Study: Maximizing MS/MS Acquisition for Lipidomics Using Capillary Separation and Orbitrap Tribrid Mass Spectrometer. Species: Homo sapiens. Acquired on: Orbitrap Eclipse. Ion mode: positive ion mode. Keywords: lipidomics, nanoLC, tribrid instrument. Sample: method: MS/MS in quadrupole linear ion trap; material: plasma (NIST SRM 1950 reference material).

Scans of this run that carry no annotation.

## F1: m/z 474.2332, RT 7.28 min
m/z,intensity
81.0021,4
84.0950,3
102.0540,6
115.0800,3
123.1180,24
133.9840,7
159.0341,17
176.0990,9
203.1860,2
210.1511,2
216.1140,100
220.0710,5
242.0920,3
255.0220,3
260.1211,69
269.9510,3
338.1011,4
456.1200,2

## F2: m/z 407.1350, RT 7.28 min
m/z,intensity
80.8771,14
82.9290,10
91.0200,14
104.9830,13
123.0510,5
135.0710,100
144.9860,9
158.8880,9
203.0350,33
212.9300,7
218.8590,5
220.8990,8
227.0380,7
230.8571,5
232.9140,5
242.8981,5
270.9051,27
281.0261,7
289.1190,10
292.9090,14
338.9850,15
361.1460,5

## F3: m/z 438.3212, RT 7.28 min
m/z,intensity
80.9580,4
90.9370,3
114.9660,2
123.0950,9
143.1031,2
176.0591,19
184.0551,5
200.1601,2
202.0871,3
241.8521,2
259.8351,3
297.3270,3
298.2740,39
322.7920,3
338.2280,100
338.9110,3
350.0500,3
369.7900,2
378.0751,2
380.2180,2
388.2350,3
420.1941,4

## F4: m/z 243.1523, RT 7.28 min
m/z,intensity
54.9660,3
56.9341,15
58.0240,4
62.0111,12
67.0061,5
81.0340,25
84.0200,10
85.0820,14
95.0680,5
102.1330,100
102.9830,8
116.0850,5
121.0420,4
123.1510,42
128.0141,5
143.0580,28
145.0450,14
148.9670,5
168.9910,4
193.0670,12
202.1021,30
225.0900,3

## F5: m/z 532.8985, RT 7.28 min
m/z,intensity
80.9560,27
91.0110,19
135.0291,100
158.8610,12
200.8161,13
203.0180,17
216.9391,39
218.9330,12
221.0320,23
224.9881,16
226.9771,22
230.9360,10
239.0201,22
260.9310,29
270.9771,75
278.9440,12
280.9270,12
288.8860,11
299.0251,22
328.9530,29
338.9200,22
396.9020,20

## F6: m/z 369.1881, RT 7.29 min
m/z,intensity
72.9991,7
90.9420,11
96.9640,9
105.0711,24
123.0390,8
134.9790,6
149.1021,96
167.0060,82
172.9091,6
175.0070,12
191.0881,5
225.1040,9
230.9420,6
232.9921,21
236.9680,5
240.8940,7
280.9480,19
282.9720,9
299.0080,100
301.0341,17
308.9580,7
327.1161,33

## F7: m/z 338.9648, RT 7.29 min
m/z,intensity
64.9471,5
82.9090,17
90.9220,37
105.0100,24
135.0441,100
142.9980,7
144.9241,14
158.8680,12
162.9441,5
172.9810,18
184.1160,5
185.1310,9
202.9980,66
209.0880,5
220.9880,11
222.8880,5
224.8520,7
242.8960,17
270.8940,28
278.9970,5
280.9710,7
321.0710,5

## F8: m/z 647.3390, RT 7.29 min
m/z,intensity
81.0000,5
90.9080,3
123.1230,20
135.0051,4
158.9560,6
176.0430,5
197.0940,3
202.1560,7
216.1001,100
217.1271,4
242.0260,3
254.9681,3
386.1530,4
393.1381,5
433.2420,51
443.1561,6
459.1330,5
475.2180,3
521.1431,4
589.2870,5
600.3520,5
611.4570,4

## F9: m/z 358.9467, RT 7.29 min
m/z,intensity
80.9051,78
82.9301,27
90.9731,31
96.8911,42
99.0370,100
100.0751,42
102.0701,17
105.0030,86
123.0460,25
174.9700,20
223.0871,20
230.9540,25
232.9780,43
240.9710,31
242.7780,18
244.9170,16
250.9400,18
259.2020,27
270.0121,25
290.9660,47
298.9330,20
300.8990,80

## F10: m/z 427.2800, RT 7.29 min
m/z,intensity
56.9701,9
57.9571,5
70.9960,13
81.0161,5
97.0451,3
111.0850,2
121.0871,12
123.1610,4
139.1221,29
140.1350,3
149.0670,3
157.1640,2
167.0870,3
185.1451,27
203.0580,100
258.1000,2
380.1841,3

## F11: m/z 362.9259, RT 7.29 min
m/z,intensity
80.9871,3
91.0421,100
121.0750,2
149.0231,4
158.9671,62
226.9471,10
244.9330,2
304.9390,4

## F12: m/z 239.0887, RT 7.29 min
m/z,intensity
56.9810,31
72.9790,28
80.9960,17
82.9811,16
89.0620,63
91.0300,100
95.0631,22
104.9540,42
111.1120,21
121.0310,13
123.0120,34
133.0180,22
137.0970,20
161.0530,14
163.0220,20
165.0021,20
179.0121,19
181.0640,16
193.1021,13
202.9481,12
211.0300,15
221.0291,80

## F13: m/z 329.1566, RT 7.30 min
m/z,intensity
80.9750,45
82.9080,11
98.9710,64
105.0861,10
123.0570,30
135.0060,100
137.0011,12
148.9700,8
162.9040,17
181.1220,10
183.0560,21
197.0901,20
203.0300,97
216.1910,10
220.9470,8
222.1250,9
229.0200,10
240.0970,8
254.9800,15
255.3201,13
269.0070,9
270.8480,25

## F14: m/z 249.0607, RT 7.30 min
m/z,intensity
56.9330,28
58.9520,23
64.9440,23
80.9530,30
106.0950,33
107.1271,18
109.0120,13
118.0330,50
119.0030,31
121.0410,14
133.0810,17
147.0280,11
160.1331,14
161.0090,64
162.9621,15
173.1820,13
189.0051,19
190.9700,100
193.0611,52
203.0250,16
220.8391,19
231.0160,18

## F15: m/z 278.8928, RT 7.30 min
m/z,intensity
56.9501,13
58.9221,3
60.9680,4
80.8990,43
82.9600,13
86.9761,3
90.9280,13
105.0640,3
123.1210,2
142.9620,6
148.9931,100
158.9641,2
162.9490,4
210.9930,2
219.0611,3
221.0070,13
261.1230,3

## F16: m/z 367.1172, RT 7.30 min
m/z,intensity
80.9801,17
82.9190,4
84.9741,16
90.9610,12
105.0160,28
123.1060,3
134.9440,10
158.9190,5
162.8970,10
172.9250,6
186.9800,5
191.0311,9
202.9470,3
226.0291,60
230.9301,11
240.8720,15
244.0470,100
248.8920,16
261.9710,4
270.9210,8
298.9580,7
309.0690,7

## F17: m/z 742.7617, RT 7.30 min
m/z,intensity
90.8610,10
158.8770,25
216.9230,100
218.8940,41
226.9270,51
274.8090,10
276.8000,11
284.9460,20
298.8380,10
314.9100,11
335.0000,11
344.9700,33
354.9890,12
361.0650,10
402.7670,37
410.8040,22
412.9120,35
420.9740,12
424.8370,21
442.6931,20
470.8170,18
510.4911,12

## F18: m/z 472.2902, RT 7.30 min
m/z,intensity
81.0530,6
100.9910,8
102.1170,63
103.0510,14
123.1190,49
124.1651,7
133.1000,10
134.9480,5
158.9391,9
176.0140,5
199.9581,6
200.9600,6
209.9490,17
216.1190,100
227.9910,6
246.1660,5
258.1891,79
303.1650,5
332.1380,7
371.1501,10
372.2220,27
425.1910,5

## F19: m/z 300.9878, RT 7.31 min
m/z,intensity
56.9600,15
81.0421,34
82.9390,18
85.9970,100
87.0881,55
96.9500,15
102.1320,37
104.9250,61
123.0110,57
124.0710,42
126.0580,20
143.1330,27
159.0181,15
175.0410,24
202.1861,27
215.0250,27
216.0410,43
222.9270,16
232.8430,19
242.0110,75
242.9491,28
255.1050,16

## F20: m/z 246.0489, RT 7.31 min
m/z,intensity
54.9040,9
62.0420,20
69.0560,28
73.0511,25
85.0600,14
99.1200,26
101.0311,26
102.0021,100
106.0341,12
113.9331,9
115.0891,70
119.9830,18
123.0021,10
145.1031,19
146.0130,37
161.9641,40
164.0641,66
189.0690,19
204.0891,43
206.0060,11
218.0081,20
228.0910,13

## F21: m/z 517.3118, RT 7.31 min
m/z,intensity
80.9160,13
91.0190,11
102.1410,100
123.1450,25
137.0190,14
200.0800,16
221.0410,16
225.1130,22
239.1241,24
244.9560,11
253.0620,11
255.0690,16
256.8940,11
257.2150,27
302.1650,26
313.0691,24
381.1421,28
417.2280,12
449.4290,62
457.0610,16
470.3020,15
499.3010,11

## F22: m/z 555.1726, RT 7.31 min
m/z,intensity
80.8771,19
91.0370,28
105.0380,29
123.0320,19
134.9930,23
191.1250,23
216.1071,27
216.8860,67
227.0100,39
230.9700,88
240.9671,100
249.1410,18
252.8330,18
290.8540,18
292.8370,23
298.3140,54
300.9830,21
350.9901,40
358.8990,18
366.8850,37
418.7820,19
434.9850,18

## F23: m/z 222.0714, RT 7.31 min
m/z,intensity
56.9580,5
58.0070,12
73.0511,78
75.0960,3
76.9621,3
81.0480,7
91.0270,100
95.0441,19
102.0161,5
105.0800,7
121.1050,4
123.0610,9
137.1070,5
142.9901,5
161.0961,6
163.0570,4
164.0020,4
164.9670,4
175.0611,4
179.0650,5
203.1080,5
207.0141,5

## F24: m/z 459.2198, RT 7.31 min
m/z,intensity
72.9800,17
90.9800,17
122.9891,40
134.9850,34
137.1170,14
148.9760,64
167.0040,57
197.1270,20
216.1131,26
221.1270,74
224.9580,94
226.9061,14
239.0641,80
253.0660,15
254.8850,40
255.2460,24
280.9670,25
295.0081,28
298.9850,84
323.1620,23
343.1010,15
459.2150,100

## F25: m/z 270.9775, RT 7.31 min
m/z,intensity
56.9431,2
58.0390,4
62.8850,2
80.9070,10
82.9240,7
87.9950,3
90.9960,6
102.0861,4
105.0691,38
117.0851,8
123.1590,8
135.0390,100
142.9861,3
144.9050,7
158.0560,3
164.9510,5
197.0350,3
202.0980,4
203.0080,11
220.9330,4
243.1060,3

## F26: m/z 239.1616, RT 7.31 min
m/z,intensity
44.9141,15
56.9940,7
62.9340,2
64.9501,5
73.0451,6
85.0011,3
89.0620,12
91.0480,21
95.0680,4
105.0031,8
107.1200,2
108.9600,3
111.0620,4
113.0990,3
121.0520,4
123.0311,9
164.9940,3
178.9300,3
183.0171,3
193.1310,4
220.9971,27
239.1581,100

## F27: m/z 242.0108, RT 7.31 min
m/z,intensity
56.9960,9
57.9640,7
86.0640,74
90.9191,5
99.1171,10
100.9460,43
114.1431,21
123.0871,11
123.9721,5
126.0670,70
130.0200,5
157.9270,100
158.9210,7
159.9691,34
164.0010,14
168.0410,41
175.9550,45
200.1480,5
214.0710,18
215.9771,85
224.0580,10
234.0710,15

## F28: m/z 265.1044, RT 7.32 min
m/z,intensity
56.9790,5
80.9271,100
83.0200,5
84.1050,10
90.9660,5
98.9280,16
123.1130,12
129.0121,21
134.9940,9
145.0430,22
149.0551,10
158.9080,12
162.9010,6
177.0201,7
184.1711,6
202.1820,5
205.1410,8
207.1940,7
222.0290,5
222.8590,6
223.2000,6
247.0470,6

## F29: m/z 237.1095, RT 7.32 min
m/z,intensity
56.9881,48
58.9410,34
69.0100,26
81.0270,42
82.9741,22
91.0460,100
95.0181,33
96.1070,27
107.0500,21
119.0820,23
121.0470,42
133.1140,34
137.0250,39
141.9961,22
149.0491,40
161.1471,25
163.1610,20
177.0260,56
179.0730,51
191.0190,25
219.1080,58
219.8890,38

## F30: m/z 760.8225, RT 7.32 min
m/z,intensity
80.9140,10
90.9770,10
158.9831,15
216.9450,71
226.9700,100
248.8820,7
284.8361,6
294.8741,6
352.8170,21
353.1740,12
362.8791,10
372.7490,6
380.7551,7
382.7861,6
420.8271,24
430.9041,10
438.8451,6
446.8351,7
450.8110,6
516.8220,5
557.0460,6
566.7430,6

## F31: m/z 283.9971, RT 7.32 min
m/z,intensity
57.0260,2
62.9610,3
80.9861,100
82.9830,3
84.0640,3
87.9771,3
90.9491,34
99.0930,3
123.1250,4
134.9420,3
142.1071,3
143.0330,3
144.0421,4
148.9120,10
158.9431,3
159.8870,2
216.8540,2
224.9610,2
242.9621,3
268.9221,2

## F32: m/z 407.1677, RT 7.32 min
m/z,intensity
80.8970,8
82.8791,5
90.9300,9
99.1230,4
104.9891,4
134.9740,59
142.9930,3
144.9700,4
158.9200,3
203.0030,19
220.9710,5
230.9361,3
242.7510,3
270.9471,17
278.8780,4
280.9590,3
288.8320,4
289.1890,3
291.0810,4
292.8690,4
338.9980,9
407.1631,100

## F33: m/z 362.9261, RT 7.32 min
m/z,intensity
80.9680,17
82.8670,8
90.8811,100
91.9940,26
98.9590,8
102.1240,11
108.0881,7
119.9950,7
123.1420,8
149.0530,9
158.9420,34
160.0110,41
164.0140,8
170.0430,7
176.1110,10
222.9470,17
224.1940,7
228.0770,11
248.0741,9
263.9600,7
270.0871,9
346.2551,9

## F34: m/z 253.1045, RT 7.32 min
m/z,intensity
56.9740,51
80.8870,56
85.0790,29
90.9971,24
95.0541,34
97.0130,24
98.9710,61
109.0791,33
121.0470,35
123.0870,54
134.9921,100
141.0790,61
159.0171,20
179.0680,33
184.8980,56
193.0170,19
197.0551,67
210.0100,19
221.0900,35
228.9471,47
235.1681,20
235.9601,28

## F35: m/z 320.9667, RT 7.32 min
m/z,intensity
64.9370,10
83.0110,39
90.9861,16
98.9670,38
101.9800,9
121.0571,11
123.0721,18
134.9890,91
140.9300,23
143.0350,24
144.9340,15
174.9100,9
184.8340,29
193.1960,13
202.0840,13
203.0070,100
205.0580,12
252.8750,9
261.2460,10
262.7850,20
263.1830,13
303.0460,14

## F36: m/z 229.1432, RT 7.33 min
m/z,intensity
55.0420,14
56.9731,7
67.0601,6
68.9230,21
73.9470,5
80.9690,12
82.9490,9
84.9321,5
91.0181,22
92.9591,10
100.0121,100
105.0910,8
108.0850,7
109.0561,5
114.0630,13
115.1201,10
121.0820,9
123.0350,5
142.0120,8
150.9650,10
160.9270,6
211.0371,5

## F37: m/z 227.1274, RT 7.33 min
m/z,intensity
54.9330,54
55.9890,24
56.9960,11
59.9831,10
68.9410,9
73.0750,12
74.0400,9
81.0180,11
83.0570,25
84.0460,24
84.9900,9
86.9660,9
90.9591,100
92.0230,54
95.1250,9
99.0040,13
109.0641,9
122.9980,9
128.0491,9
145.0280,11
200.0691,9
210.1101,10

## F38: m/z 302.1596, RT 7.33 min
m/z,intensity
57.0121,3
58.0050,14
62.0210,7
81.0050,8
84.0920,3
85.0240,2
86.0861,6
99.1190,17
101.0730,2
102.0350,100
123.0510,38
128.0750,4
145.0871,5
161.9751,7
176.0020,12
184.1800,2
202.1000,24
213.1131,3

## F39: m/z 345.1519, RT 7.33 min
m/z,intensity
80.8951,51
82.9031,43
90.9081,40
102.1180,14
123.0390,9
134.9571,7
140.9791,14
148.9940,7
158.9521,7
162.9510,6
164.9980,6
188.9131,7
197.0850,8
202.9820,11
204.0580,27
208.9700,9
216.9171,10
219.0090,9
222.0280,79
276.7570,6
287.0150,14
345.1511,100

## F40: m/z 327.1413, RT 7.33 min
m/z,intensity
80.9120,29
82.9670,10
90.9220,8
95.0510,6
98.8960,68
120.9610,6
123.0570,12
142.9820,8
152.9790,14
164.0400,6
164.9710,5
173.0701,7
175.0010,10
188.8901,7
191.0370,100
208.9421,11
226.9971,5
232.9801,21
251.0231,10
267.0140,10
268.9800,13
309.1530,5

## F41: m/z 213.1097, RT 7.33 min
m/z,intensity
56.9721,18
69.0610,30
71.0280,9
81.0970,10
82.9720,29
95.0801,11
99.0530,31
107.0491,10
109.0960,15
111.0740,18
121.1020,12
125.9990,12
131.0051,100
133.0101,12
137.0390,9
139.1360,13
141.1030,17
147.0590,26
149.0650,16
151.0230,14
156.9680,17
170.9860,11

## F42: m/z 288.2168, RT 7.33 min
m/z,intensity
59.9810,10
71.9941,9
74.0090,65
82.8960,11
84.9790,100
91.1150,6
99.0640,7
100.0871,13
107.8821,6
111.0571,6
112.9961,7
123.0041,11
144.0160,17
147.0871,41
156.1120,16
160.0090,12
162.1300,26
165.0141,31
216.2010,6
220.1140,9
229.0110,12
246.0171,6

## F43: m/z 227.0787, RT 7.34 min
m/z,intensity
54.9870,26
73.0230,5
83.1131,13
85.0070,3
90.9840,100

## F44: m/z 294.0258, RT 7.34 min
m/z,intensity
58.0420,8
58.9900,9
80.9710,27
82.9011,10
84.9361,7
90.9510,8
102.1180,40
120.0310,12
123.1561,25
124.0380,13
143.0661,10
144.9810,24
152.9820,10
164.0260,100
170.9600,18
176.0610,30
202.0670,29
202.9800,17
221.0071,7
225.8650,36
226.2341,21
236.1490,9

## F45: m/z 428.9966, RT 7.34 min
m/z,intensity
80.9880,40
82.9750,23
91.0100,49
98.9341,99
104.9960,94
123.0901,25
134.9830,40
167.0030,36
172.9630,38
191.0290,32
208.9550,29
225.0520,42
232.8781,30
234.9000,40
241.0201,100
242.8770,40
248.9270,29
254.9630,27
292.9050,85
302.7250,25
308.9330,27
359.0190,96

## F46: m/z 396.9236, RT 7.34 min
m/z,intensity
64.9631,6
80.9451,22
83.0421,13
90.9560,7
135.0070,100
144.9071,5
162.9581,4
192.8640,5
203.0040,30
209.1250,5
217.0260,4
218.8670,6
220.9340,8
242.9940,4
261.0830,5
270.9331,17
279.0960,8
280.9590,6
282.8680,7
329.4090,4
338.9770,6
339.2961,4

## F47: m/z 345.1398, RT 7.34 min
m/z,intensity
80.9071,22
82.9641,18
90.9940,18
102.0751,5
123.0350,5
140.9491,5
148.9420,2
158.9520,3
188.9120,3
197.0940,3
203.1500,5
204.1171,36
208.9530,3
216.9940,3
219.0060,6
222.0430,100
224.9300,5
227.0300,4
242.9540,2
245.1170,2
277.0100,3
287.2100,2

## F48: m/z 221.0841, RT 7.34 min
m/z,intensity
56.9620,6
72.9891,21
75.0250,8
80.9040,7
82.9071,4
91.0721,16
93.0411,13
95.1330,5
97.1230,6
105.0560,8
121.0800,5
123.0930,6
125.0290,3
133.0051,4
135.0950,3
144.9350,5
149.0791,100
162.9310,4
167.0840,5
177.0590,5
205.0280,24
209.0060,9

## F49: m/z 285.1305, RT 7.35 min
m/z,intensity
56.9631,3
62.9240,4
71.0230,2
80.8960,100
83.0020,4
84.0711,3
88.0810,3
90.9700,36
98.9830,3
105.0220,3
121.0540,2
123.0571,4
134.9920,3
142.0790,4
143.1060,3
144.1240,3
148.9671,15
159.0320,6
202.0210,2
216.9940,6
224.8440,3
268.9010,4

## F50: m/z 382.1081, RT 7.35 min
m/z,intensity
58.9420,12
80.9921,24
97.0101,14
102.0530,14
115.1121,18
120.0450,54
133.9131,18
149.9491,15
164.0821,67
184.1660,12
198.8420,11
215.8240,13
228.1471,19
241.0060,100
246.0050,17
255.9351,11
265.9110,15
284.1451,13
313.8460,14
314.2510,15
321.9310,15
324.0391,35

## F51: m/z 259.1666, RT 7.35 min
m/z,intensity
54.9600,12
56.9720,12
57.9880,17
58.9850,14
65.0031,26
80.9641,96
82.9820,39
85.0210,12
101.0611,20
104.9810,18
111.0960,21
123.0660,21
129.9531,12
132.8871,15
148.9670,12
158.9990,26
175.1100,13
184.9601,18
191.0320,100
212.8610,27
214.9730,25
217.0540,15

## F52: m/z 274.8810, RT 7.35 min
m/z,intensity
80.9601,100
90.9810,14
148.9980,11
216.9751,3

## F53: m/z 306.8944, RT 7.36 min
m/z,intensity
64.8970,13
80.9081,21
83.0050,10
90.9980,100
121.0390,27
123.1270,10
145.0031,9
159.0521,8
163.9690,9
164.9621,11
166.0890,9
168.9140,10
170.9160,59
186.9920,13
189.0760,11
191.0160,39
202.2051,11
212.9640,14
239.0450,11
246.9790,16
249.0130,74
289.0310,13

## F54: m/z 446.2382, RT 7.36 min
m/z,intensity
73.0130,27
90.9710,27
99.0110,100
102.1050,26
123.1300,15
148.9640,12
150.0020,10
167.0541,13
184.1490,7
191.0570,11
202.1060,20
203.0450,18
203.9460,9
242.0520,7
246.1250,22
299.1320,7
326.1370,8
342.2090,10
346.0580,23
358.9341,30
359.9670,100
388.2280,7

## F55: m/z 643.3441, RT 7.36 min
m/z,intensity
81.0660,3
83.9990,5
102.1340,9
115.0871,3
123.0990,29
158.9410,7
176.0040,5
184.0490,4
216.0860,100
242.1310,5
260.1650,14
298.0970,4
342.1571,5
382.1411,13
385.4290,5
389.1690,2
428.8781,4
429.3040,54
455.0780,3
474.1210,2
543.3781,3
585.2490,2

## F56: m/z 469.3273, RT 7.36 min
m/z,intensity
83.9880,5
86.0291,14
102.0370,100
112.1030,5
123.0870,26
168.1230,30
184.0630,18
188.8781,5
234.1440,5
267.2770,5
286.1910,8
288.9771,14
302.1880,5
329.2870,14
333.1120,5
343.1260,13
369.2590,28
401.1320,5
409.1131,7
410.2390,5
411.2450,8
439.3771,6

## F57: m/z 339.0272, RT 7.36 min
m/z,intensity
80.9391,25
90.9690,42
104.9871,25
123.1220,5
135.0011,100
142.9470,5
144.9110,14
158.9230,16
172.9740,24
184.1850,4
185.0611,9
203.1160,89
209.1930,5
212.9770,5
220.9480,13
223.0030,6
224.8751,5
242.9641,18
245.0251,5
270.8980,25
280.9210,6
293.0760,4

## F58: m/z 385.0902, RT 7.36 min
m/z,intensity
72.9191,15
80.9510,34
91.0140,21
99.0561,34
102.0141,78
123.0650,35
148.9440,20
160.0220,19
184.1600,21
191.0140,56
202.1320,25
221.0640,40
225.0450,95
227.0300,19
234.1060,15
239.0470,41
243.9610,15
249.0410,100
253.0640,18
254.0840,26
299.1111,18
334.7901,22

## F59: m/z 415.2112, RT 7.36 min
m/z,intensity
73.0180,8
80.9050,14
82.9901,8
91.0100,36
119.1220,100
123.0740,10
134.9730,7
142.8701,16
158.9330,11
209.1100,8
211.1290,9
219.0380,9
220.9200,21
226.9290,12
234.8620,6
254.9720,10
278.9880,16
283.2450,5
288.9450,22
299.1160,6
345.0070,18
354.9860,11

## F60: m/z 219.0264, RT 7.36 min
m/z,intensity
77.0360,19
82.9560,21
90.9570,5
95.0731,100
105.0520,16
140.9921,35

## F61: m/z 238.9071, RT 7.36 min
m/z,intensity
56.9070,13
64.9400,19
73.0110,13
80.8960,16
89.0510,44
90.9540,100
95.1140,10
105.0900,31
107.0581,13
109.0511,12
123.0191,30
132.9980,21
136.9560,10
139.0211,10
147.0100,11
151.1391,12
161.1000,11
162.9740,20
165.1070,12
178.9711,13
210.9360,14
221.0231,87

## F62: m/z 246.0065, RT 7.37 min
m/z,intensity
55.0430,11
62.0151,15
69.0591,27
73.0680,22
84.0611,36
84.9800,15
99.0451,32
101.0681,27
102.0110,100
106.1310,10
115.0520,47
119.9870,21
123.1320,11
145.0000,18
146.0490,31
160.0100,9
161.9260,26
164.0630,63
189.0300,26
202.0840,10
203.9890,34
218.0020,15

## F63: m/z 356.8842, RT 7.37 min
m/z,intensity
80.9660,58
82.9721,13
90.9781,100
99.0670,11
102.1370,9
104.9370,33
123.1230,49
143.0350,51
158.9720,23
162.9610,15
184.1230,12
201.8680,17
202.2200,18
216.1010,67
220.9440,100
231.0450,13
233.9940,9
240.8931,32
250.1581,39
286.9070,10
288.9731,33
298.9290,22
